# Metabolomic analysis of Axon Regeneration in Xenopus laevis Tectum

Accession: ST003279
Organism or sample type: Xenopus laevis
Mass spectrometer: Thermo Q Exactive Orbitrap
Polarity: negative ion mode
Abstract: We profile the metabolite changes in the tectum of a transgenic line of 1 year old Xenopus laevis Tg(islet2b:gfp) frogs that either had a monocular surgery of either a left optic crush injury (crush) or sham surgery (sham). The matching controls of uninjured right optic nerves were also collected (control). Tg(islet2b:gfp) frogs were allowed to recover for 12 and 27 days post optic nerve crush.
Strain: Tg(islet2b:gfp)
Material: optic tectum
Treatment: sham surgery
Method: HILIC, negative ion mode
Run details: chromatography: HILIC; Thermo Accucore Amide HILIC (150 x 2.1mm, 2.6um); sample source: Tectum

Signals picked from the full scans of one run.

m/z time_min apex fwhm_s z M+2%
124.923 2.04 3.0e5 5 - -
220.767 2.04 3.0e5 4 - -
206.789 2.04 2.9e5 4 - -
182.810 2.04 2.9e5 3 - -
190.928 2.04 2.8e5 4 - -
135.970 2.04 2.8e5 4 - -
164.004 2.04 2.7e5 5 - -
191.000 2.04 2.7e5 4 - -
287.706 2.04 2.6e5 4 - -
259.817 2.04 2.5e5 10 - -
204.791 2.04 2.3e5 4 - -
138.859 2.04 2.3e5 4 - -
162.982 2.04 1.9e5 4 - -
199.823 2.04 1.9e5 4 - -
203.799 2.04 1.7e5 5 - -
138.005 2.04 1.6e5 5 - -
158.846 2.04 1.5e5 4 - -
128.959 2.04 1.5e5 5 - -
208.786 2.04 1.4e5 6 - -
157.871 2.04 1.4e5 5 - -
159.869 2.04 1.4e5 6 - -
256.050 2.04 1.4e5 6 - -
237.765 2.04 1.4e5 4 - -
181.837 2.04 1.4e5 6 - -
105.959 2.04 1.3e5 4 - -
226.761 2.04 1.3e5 6 - -
123.901 2.04 1.3e5 5 - -
78.918 2.04 1.2e5 8 - -
328.128 2.04 1.2e5 9 - -
90.979 2.04 1.2e5 6 - -
283.710 2.04 1.2e5 4 - -
220.814 2.04 1.1e5 6 - -
179.840 2.04 1.1e5 5 - -
163.847 2.04 1.1e5 5 - -
90.993 2.04 1.0e5 6 - -
289.703 2.04 9.9e4 4 - -
168.989 2.04 9.5e4 5 - -
300.097 2.04 9.3e4 9 - -
301.770 2.04 9.1e4 7 - -
161.849 2.04 8.9e4 6 - -
277.131 2.04 8.0e4 6 - -
250.112 2.04 7.9e4 6 - -
116.928 2.04 7.9e4 8 - -
222.080 2.04 7.9e4 5 - -
251.787 2.04 7.7e4 8 - -
203.844 2.04 7.5e4 8 - -
231.071 2.04 7.3e4 10 - -
314.113 2.04 7.2e4 6 - -
190.004 2.04 6.8e4 6 - -
177.844 2.04 6.7e4 7 - -
166.833 2.04 6.6e4 6 - -
170.870 2.04 6.6e4 12 - -
133.991 2.04 6.5e4 6 - -
203.820 2.04 6.4e4 6 - -
242.758 2.04 6.4e4 6 - -
129.975 2.04 6.2e4 6 - -
263.116 2.04 6.1e4 6 - -
118.004 2.04 6.0e4 9 - -
418.082 2.04 5.6e4 6 - -
256.822 2.04 5.5e4 6 - -
194.988 2.04 5.5e4 5 - -
253.827 2.04 5.3e4 7 - -
142.896 2.04 5.1e4 9 - -
248.961 2.04 4.9e4 8 - -
249.790 2.04 4.9e4 6 - -
182.988 2.04 4.7e4 5 - -
298.943 2.04 4.7e4 6 - -
125.898 2.04 4.7e4 10 - -
172.867 2.04 4.7e4 6 - -
173.118 2.04 4.6e4 9 - -
258.047 2.04 4.6e4 4 - -
125.899 2.04 4.4e4 12 - -
321.103 2.04 4.3e4 10 - -
325.185 2.04 4.3e4 7 - -
249.100 2.04 4.3e4 10 - -
115.003 2.04 4.2e4 7 - -
189.931 2.04 4.2e4 8 - -
303.767 2.04 4.2e4 9 - -
352.073 2.04 4.2e4 13 - -
117.020 2.04 4.2e4 6 - -
346.187 2.04 4.2e4 12 - -
250.739 2.04 4.1e4 6 - -
265.851 2.04 4.1e4 10 - -
253.785 2.04 4.0e4 5 - -
167.836 2.04 3.9e4 10 - -
131.036 2.04 3.9e4 6 - -
149.010 2.04 2.9e4 6 - -
159.065 2.04 2.8e4 9 - -
332.123 2.04 2.7e4 9 - -
224.077 2.04 2.6e4 10 - -
219.845 2.04 2.2e4 10 - -
150.002 2.04 2.2e4 8 - -
265.139 2.04 2.2e4 10 - -
252.737 2.04 2.2e4 6 - -
316.948 2.04 2.2e4 10 - -
121.012 2.04 1.8e4 10 - -
259.002 2.04 1.6e4 7 - -
233.809 2.05 4.6e4 7 - -
311.169 2.05 4.1e4 13 - -
121.029 2.05 2.0e4 8 - -
789.460 2.07 2.2e4 5 - -
187.861 2.09 2.5e5 4 - -
180.052 2.09 2.5e5 5 - -
215.971 2.09 3.9e4 5 - -
231.811 2.09 3.7e4 7 - -
178.977 2.12 1.2e5 7 - -
180.812 2.14 2.5e5 26 - -
137.045 2.14 1.3e5 27 - -
299.772 2.14 7.2e4 5 - -
220.100 2.14 6.1e4 3 - -
81.977 2.18 7.6e4 23 - -
789.512 2.19 1.3e5 4 - -
159.065 2.19 1.2e5 4 - -
87.720 2.21 1.0e5 22 - -
115.020 2.21 5.9e4 7 - -
834.509 2.23 2.8e5 12 1 26
156.056 2.23 2.1e5 9 - -
87.719 2.23 1.7e5 7 - -
789.465 2.23 1.4e5 13 - -
748.530 2.23 1.4e5 22 - -
78.918 2.23 1.4e5 8 - -
87.722 2.23 1.3e5 10 - -
80.916 2.23 1.3e5 13 - -
182.810 2.23 1.2e5 28 - -
197.042 2.23 1.1e5 14 - -
87.716 2.23 9.7e4 8 - -
84.008 2.24 2.8e5 9 - -
391.189 2.24 2.6e5 8 - -
170.023 2.24 2.1e5 15 - -
287.152 2.24 1.7e5 7 - -
160.022 2.24 1.7e5 21 - -
345.184 2.24 1.4e5 8 - -
746.514 2.24 1.3e5 15 - -
87.722 2.24 1.3e5 16 - -
256.050 2.24 9.6e4 5 - -
136.861 2.26 2.9e5 16 - -
209.833 2.26 1.9e5 4 - -
164.004 2.26 1.7e5 14 - -
159.869 2.26 9.2e4 5 - -
635.744 2.26 8.3e4 13 - -
68.994 2.28 1.5e5 29 - -
87.723 2.28 1.2e5 19 - -
87.718 2.28 1.0e5 15 - -
772.530 2.30 1.6e5 17 - -
137.007 2.30 1.4e5 13 - -
140.985 2.30 9.4e4 7 - -
218.008 2.30 8.1e4 14 - -
210.107 2.30 7.3e4 9 - -
172.082 2.31 1.5e5 18 - -
130.050 2.35 2.1e5 15 - -
87.725 2.35 1.2e5 26 - -
137.091 2.35 1.0e5 20 - -
150.066 2.37 2.9e5 42 - -
111.019 2.37 2.8e5 90 - -
146.938 2.37 2.8e5 12 - -
159.065 2.37 1.7e5 7 - -
188.933 2.38 1.3e5 12 - -
180.899 2.38 1.1e5 18 - -
165.040 2.38 8.3e4 19 - -
91.018 2.40 2.8e5 6 - -
158.081 2.40 1.4e5 8 - -
90.978 2.40 1.3e5 14 - -
90.518 2.40 1.2e5 19 - -
91.491 2.40 1.2e5 7 - -
90.973 2.40 6.5e4 16 - -
90.987 2.42 1.8e5 10 - -
87.723 2.42 1.6e5 25 - -
788.525 2.42 9.8e4 19 - -
194.067 2.42 6.7e4 6 - -
181.081 2.44 1.0e5 12 - -
90.518 2.44 9.6e4 7 - -
130.014 2.44 7.7e4 13 - -
220.098 2.45 8.3e4 10 - -
142.896 2.45 7.8e4 8 - -
221.800 2.45 6.0e4 7 - -
72.992 2.45 6.0e4 7 - -
218.130 2.47 6.8e4 8 - -
197.042 2.49 1.1e5 7 - -
90.987 2.51 2.6e5 7 - -
91.018 2.51 2.4e5 6 - -
92.008 2.51 2.2e5 9 - -
93.009 2.51 8.8e4 9 - -
168.989 2.52 7.6e4 17 - -
91.018 2.54 2.9e5 5 - -
190.054 2.54 2.8e5 10 - -
264.136 2.54 2.4e5 14 - -
762.509 2.54 1.8e5 18 - -
200.805 2.54 1.6e5 9 - -
287.152 2.54 1.3e5 14 - -
105.959 2.54 1.2e5 18 - -
138.859 2.54 1.0e5 4 - -
158.072 2.54 1.0e5 8 - -
789.525 2.54 7.4e4 18 - -
209.068 2.54 6.5e4 7 - -
124.954 2.54 5.9e4 9 - -
87.726 2.54 5.9e4 12 - -
228.994 2.56 1.3e5 12 - -
173.004 2.59 1.1e5 20 - -
245.947 2.59 7.4e4 22 - -
339.182 2.59 6.7e4 9 - -
